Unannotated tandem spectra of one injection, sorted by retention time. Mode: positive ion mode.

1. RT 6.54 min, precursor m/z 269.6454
ms2 = {268.113: 32, 246.996: 57, 236.232: 33, 229.986: 25, 228.948: 29, 226.200: 38, 216.983: 38, 215.957: 33, 213.956: 53, 213.921: 28, 210.971: 28, 208.980: 29, 190.967: 76, 181.960: 29, 172.961: 54, 167.024: 21, 164.988: 53, 162.950: 43, 156.080: 33, 154.945: 82, 140.914: 34, 136.929: 100, 124.068: 26, 104.110: 29, 97.106: 25, 85.034: 28}

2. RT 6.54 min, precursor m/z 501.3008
ms2 = {498.350: 9, 495.240: 6, 480.301: 9, 479.796: 22, 478.231: 6, 477.229: 10, 471.275: 6, 470.772: 4, 462.266: 13, 461.265: 100, 446.270: 9, 445.270: 87, 443.251: 29, 342.306: 6, 341.306: 41, 246.986: 5, 240.099: 5, 210.976: 8, 195.003: 6, 185.078: 5, 184.074: 7, 181.030: 4, 172.956: 6, 154.946: 12, 125.004: 9, 120.970: 4, 104.111: 51, 86.103: 20}

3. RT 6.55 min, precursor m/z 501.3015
ms2 = {501.307: 20, 499.352: 8, 498.348: 18, 495.242: 12, 480.300: 7, 479.792: 16, 477.227: 20, 471.279: 7, 470.776: 11, 462.268: 16, 461.264: 100, 446.274: 14, 445.267: 88, 444.257: 8, 443.253: 38, 381.297: 8, 342.310: 7, 341.306: 38, 326.952: 6, 228.978: 7, 195.005: 19, 184.075: 26, 154.944: 10, 146.987: 23, 136.936: 11, 125.005: 23, 104.111: 59, 86.100: 9}

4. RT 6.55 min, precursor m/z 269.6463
ms2 = {230.113: 33, 229.158: 56, 228.986: 73, 213.948: 40, 210.967: 63, 190.965: 29, 181.962: 46, 172.961: 44, 161.970: 27, 154.946: 30, 138.933: 25, 137.141: 33, 136.947: 100, 135.907: 33, 135.046: 30, 127.153: 60, 118.923: 30, 105.075: 44, 104.111: 36, 85.105: 100, 81.075: 32}

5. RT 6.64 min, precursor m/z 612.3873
ms2 = {612.387: 18, 594.378: 3, 577.371: 4, 576.369: 10, 560.367: 8, 559.359: 28, 558.356: 100, 540.343: 2, 466.330: 8, 438.289: 3, 437.781: 7, 294.317: 5, 291.084: 2, 290.080: 17, 235.057: 2, 234.055: 25, 216.045: 6, 190.110: 10, 173.104: 2, 172.099: 18, 154.090: 20, 137.082: 5, 136.079: 58}

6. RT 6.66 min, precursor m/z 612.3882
ms2 = {612.387: 18, 594.374: 2, 577.373: 4, 576.370: 9, 560.367: 7, 559.360: 33, 558.355: 100, 467.335: 2, 466.332: 5, 437.775: 3, 294.320: 3, 291.085: 2, 290.079: 13, 234.054: 20, 216.044: 4, 190.110: 4, 172.099: 15, 154.089: 14, 137.083: 5, 136.079: 51}

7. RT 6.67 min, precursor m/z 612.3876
ms2 = {612.387: 18, 594.379: 2, 577.370: 3, 576.363: 11, 561.378: 2, 560.366: 12, 559.359: 34, 558.356: 100, 540.350: 2, 466.329: 8, 437.780: 2, 294.318: 2, 290.079: 14, 234.055: 24, 216.044: 6, 190.110: 6, 172.100: 18, 154.090: 16, 137.083: 6, 136.079: 61}

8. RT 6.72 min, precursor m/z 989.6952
ms2 = {526.378: 5, 525.375: 28, 524.371: 100, 506.365: 3, 184.076: 38, 104.111: 4}

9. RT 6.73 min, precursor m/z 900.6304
ms2 = {548.358: 5, 547.357: 28, 546.354: 100, 488.283: 8, 487.280: 36, 341.307: 5, 146.985: 3, 104.112: 9}

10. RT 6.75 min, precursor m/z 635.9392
ms2 = {633.364: 3, 584.367: 2, 507.362: 4, 506.359: 10, 477.234: 2, 460.798: 2, 460.305: 7, 459.809: 25, 459.305: 61, 458.803: 100, 359.249: 3, 341.238: 2, 338.211: 3, 337.206: 10, 319.192: 2, 299.674: 7, 291.171: 5, 240.102: 4, 184.076: 9, 104.111: 5}

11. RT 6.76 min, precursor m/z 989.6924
ms2 = {526.378: 5, 525.375: 28, 524.372: 100, 506.362: 2, 184.076: 25, 104.112: 3}

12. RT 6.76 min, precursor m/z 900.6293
ms2 = {548.363: 4, 547.357: 26, 546.354: 100, 488.284: 9, 487.280: 42, 341.305: 5, 146.984: 4, 104.112: 11}

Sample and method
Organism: Homo sapiens
Mass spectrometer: impact
Preparation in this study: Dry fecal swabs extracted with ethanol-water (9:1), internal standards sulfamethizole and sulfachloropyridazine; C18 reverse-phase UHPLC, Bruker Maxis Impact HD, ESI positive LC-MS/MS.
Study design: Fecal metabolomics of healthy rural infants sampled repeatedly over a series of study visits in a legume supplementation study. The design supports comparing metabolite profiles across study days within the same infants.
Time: day 2
Clinical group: healthy
Extract: ethanol-water (9:1)
Material: feces
Method: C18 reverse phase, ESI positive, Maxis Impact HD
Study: Malawi Legume Study
Tags: Stool, metabolomics
Accession: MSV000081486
